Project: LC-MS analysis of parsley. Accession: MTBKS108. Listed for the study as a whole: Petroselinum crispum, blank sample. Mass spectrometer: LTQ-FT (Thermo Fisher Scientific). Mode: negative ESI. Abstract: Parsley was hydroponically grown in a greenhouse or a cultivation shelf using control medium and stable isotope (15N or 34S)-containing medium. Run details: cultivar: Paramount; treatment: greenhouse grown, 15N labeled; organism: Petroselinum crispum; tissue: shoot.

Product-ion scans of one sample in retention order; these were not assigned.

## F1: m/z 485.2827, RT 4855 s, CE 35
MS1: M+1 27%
Mass	height [%]
469.297	100
470.303	64
421.368	46
280.121	46
429.345	37
428.280	28
422.385	9
471.392	9
455.343	7
413.218	7
427.213	6
430.320	5
281.239	5
386.238	4
467.383	3
456.314	2

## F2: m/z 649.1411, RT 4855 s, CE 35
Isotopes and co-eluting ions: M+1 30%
Mass	height [%]
605.257	100
588.275	2

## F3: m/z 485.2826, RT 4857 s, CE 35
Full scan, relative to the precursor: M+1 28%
Mass	height [%]
469.322	100
470.366	57
280.193	45
421.427	43
429.299	32
428.357	24
422.455	9
413.296	8
427.382	8
430.349	7
471.436	6
455.364	6
467.301	4
281.161	4
386.354	4
256.305	3

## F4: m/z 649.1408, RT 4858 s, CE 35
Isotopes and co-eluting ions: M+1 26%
Mass	height [%]
605.235	100
631.486	3

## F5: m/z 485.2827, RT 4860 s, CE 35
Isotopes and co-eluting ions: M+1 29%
Mass	height [%]
469.300	100
470.302	59
280.189	49
421.409	45
429.271	37
428.329	23
471.362	11
422.418	9
413.259	8
430.291	8
427.330	8
455.281	6
386.309	4
281.252	3
467.550	2
372.247	2

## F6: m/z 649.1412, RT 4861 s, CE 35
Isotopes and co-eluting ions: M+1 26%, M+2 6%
Mass	height [%]
605.305	100
631.162	2

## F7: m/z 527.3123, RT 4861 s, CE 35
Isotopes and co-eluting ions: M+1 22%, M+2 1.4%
Mass	height [%]
467.374	100

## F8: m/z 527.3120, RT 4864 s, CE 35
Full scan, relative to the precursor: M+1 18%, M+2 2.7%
Mass	height [%]
467.285	100
509.339	3

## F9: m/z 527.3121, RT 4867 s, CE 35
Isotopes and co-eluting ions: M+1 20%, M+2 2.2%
Mass	height [%]
467.274	100
509.351	4
510.215	2

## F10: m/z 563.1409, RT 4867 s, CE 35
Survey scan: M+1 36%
Mass	height [%]
269.072	100
431.142	20
516.084	6
443.231	4
311.149	3
413.205	3

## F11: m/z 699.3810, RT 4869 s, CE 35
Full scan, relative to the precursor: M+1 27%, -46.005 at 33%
Mass	height [%]
653.205	100
397.146	6
681.360	2

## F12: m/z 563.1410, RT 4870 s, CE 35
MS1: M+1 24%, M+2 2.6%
Mass	height [%]
269.049	100
431.220	21
516.068	5
443.196	4
311.060	3
